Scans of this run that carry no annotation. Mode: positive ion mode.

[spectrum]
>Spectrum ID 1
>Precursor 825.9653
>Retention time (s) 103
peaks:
mass:160.1291 | abundance:23
mass:204.0920 | abundance:32
mass:245.9524 | abundance:39
mass:246.9854 | abundance:37
mass:247.9423 | abundance:18
mass:263.8950 | abundance:19
mass:305.0024 | abundance:21
mass:335.1457 | abundance:13
mass:337.8989 | abundance:53
mass:355.8914 | abundance:4
mass:373.9314 | abundance:28
mass:451.9134 | abundance:22
mass:457.9021 | abundance:32
mass:498.9695 | abundance:22
mass:499.3870 | abundance:4
mass:549.1079 | abundance:11
mass:555.1335 | abundance:18
mass:559.4414 | abundance:4
mass:576.0380 | abundance:33
mass:581.9166 | abundance:25
mass:584.9128 | abundance:26
mass:587.8877 | abundance:16
mass:605.0642 | abundance:21
mass:623.1826 | abundance:23
mass:673.9503 | abundance:21
mass:685.0757 | abundance:19
mass:694.9396 | abundance:15
mass:695.9095 | abundance:27
mass:742.8115 | abundance:19
mass:822.0448 | abundance:30
mass:822.9806 | abundance:41
mass:825.9709 | abundance:100

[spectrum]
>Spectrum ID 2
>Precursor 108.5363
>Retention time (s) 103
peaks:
mass:89.5055 | abundance:20
mass:90.9463 | abundance:16
mass:96.0103 | abundance:29
mass:98.3481 | abundance:20
mass:98.4743 | abundance:4
mass:98.5121 | abundance:100
mass:98.7171 | abundance:14
mass:100.0290 | abundance:23

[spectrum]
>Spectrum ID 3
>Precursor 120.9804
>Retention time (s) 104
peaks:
mass:84.9576 | abundance:100
mass:92.9132 | abundance:22
mass:102.0331 | abundance:50
mass:102.9699 | abundance:41

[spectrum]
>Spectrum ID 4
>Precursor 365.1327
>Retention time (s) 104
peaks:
mass:115.1034 | abundance:40
mass:142.9521 | abundance:71
mass:164.9237 | abundance:100
mass:204.0805 | abundance:12
mass:263.0753 | abundance:65
mass:265.1785 | abundance:62
mass:291.7214 | abundance:12
mass:347.2365 | abundance:94

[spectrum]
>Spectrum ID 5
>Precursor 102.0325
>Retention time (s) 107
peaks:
mass:84.9644 | abundance:33
mass:88.0228 | abundance:100
mass:89.9462 | abundance:13
mass:97.0292 | abundance:76
mass:99.0057 | abundance:58
mass:100.0290 | abundance:45

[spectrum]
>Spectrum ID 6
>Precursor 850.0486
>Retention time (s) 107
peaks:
mass:198.9645 | abundance:44
mass:228.9091 | abundance:50
mass:229.9207 | abundance:33
mass:299.9307 | abundance:41
mass:328.9624 | abundance:30
mass:359.9532 | abundance:19
mass:451.9409 | abundance:22
mass:452.9303 | abundance:19
mass:461.7515 | abundance:41
mass:474.9759 | abundance:32
mass:504.7277 | abundance:25
mass:510.7030 | abundance:5
mass:514.9210 | abundance:26
mass:538.3726 | abundance:30
mass:558.1024 | abundance:5
mass:582.0847 | abundance:51
mass:583.9772 | abundance:31
mass:584.9322 | abundance:33
mass:595.0867 | abundance:40
mass:603.9696 | abundance:29
mass:675.9750 | abundance:23
mass:695.9727 | abundance:39
mass:714.9323 | abundance:23
mass:720.6310 | abundance:26
mass:738.0787 | abundance:52
mass:741.7502 | abundance:43
mass:748.9249 | abundance:37
mass:755.7405 | abundance:34
mass:760.2119 | abundance:23
mass:771.3956 | abundance:28
mass:792.4739 | abundance:26
mass:806.4130 | abundance:41
mass:807.9965 | abundance:100
mass:831.5516 | abundance:26
mass:850.0562 | abundance:48

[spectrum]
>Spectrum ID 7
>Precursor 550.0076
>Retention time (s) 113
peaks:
mass:119.9587 | abundance:41
mass:193.1970 | abundance:5
mass:198.8551 | abundance:41
mass:227.0032 | abundance:34
mass:229.0113 | abundance:43
mass:234.9607 | abundance:33
mass:238.9510 | abundance:53
mass:248.9199 | abundance:34
mass:250.9060 | abundance:47
mass:280.8579 | abundance:59
mass:291.0057 | abundance:22
mass:292.0375 | abundance:5
mass:299.9238 | abundance:47
mass:352.8192 | abundance:23
mass:366.7967 | abundance:5
mass:368.8096 | abundance:51
mass:383.0195 | abundance:32
mass:415.8937 | abundance:5
mass:452.7610 | abundance:30
mass:454.2342 | abundance:23
mass:464.8964 | abundance:48
mass:471.9912 | abundance:41
mass:478.8699 | abundance:51
mass:482.8498 | abundance:34
mass:496.9069 | abundance:23
mass:519.5187 | abundance:20
mass:526.9840 | abundance:100
mass:527.5066 | abundance:42
mass:536.9988 | abundance:32
mass:539.0092 | abundance:42

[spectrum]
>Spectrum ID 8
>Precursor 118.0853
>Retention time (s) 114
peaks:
mass:99.0038 | abundance:23
mass:118.0878 | abundance:100

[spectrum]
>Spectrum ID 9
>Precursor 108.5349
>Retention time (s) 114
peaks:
mass:87.0023 | abundance:100
mass:90.9450 | abundance:36
mass:95.9733 | abundance:35
mass:96.0142 | abundance:20
mass:96.0357 | abundance:9
mass:96.0805 | abundance:48
mass:98.0133 | abundance:59

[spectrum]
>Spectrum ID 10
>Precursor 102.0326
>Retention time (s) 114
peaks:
mass:77.0111 | abundance:8
mass:79.0182 | abundance:90
mass:84.0926 | abundance:74
mass:88.0036 | abundance:100
mass:88.0239 | abundance:67
mass:91.0259 | abundance:96

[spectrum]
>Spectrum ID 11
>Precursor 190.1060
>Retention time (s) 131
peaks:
mass:118.1044 | abundance:43
mass:144.0984 | abundance:81
mass:149.9620 | abundance:24
mass:155.0707 | abundance:100
mass:162.9487 | abundance:42
mass:171.1051 | abundance:60
mass:171.1727 | abundance:8
mass:172.0999 | abundance:41
mass:178.0282 | abundance:40

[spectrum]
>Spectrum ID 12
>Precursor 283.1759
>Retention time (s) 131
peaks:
mass:89.0603 | abundance:52
mass:95.0485 | abundance:49
mass:133.0876 | abundance:49
mass:145.1280 | abundance:29
mass:151.0937 | abundance:40
mass:161.0990 | abundance:35
mass:177.1064 | abundance:79
mass:217.9923 | abundance:49
mass:223.0956 | abundance:40
mass:229.0474 | abundance:42
mass:235.0735 | abundance:56
mass:236.9241 | abundance:60
mass:239.1169 | abundance:39
mass:249.1458 | abundance:45
mass:264.9068 | abundance:36
mass:283.1794 | abundance:100

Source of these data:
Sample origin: Homo sapiens
Mass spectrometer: maXis
Time: week 8
Method: C18 positive ESI, maXis Q-TOF
Clinical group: healthy
Material: skin swab, Armpit
Treatment: personal products resumed
Project: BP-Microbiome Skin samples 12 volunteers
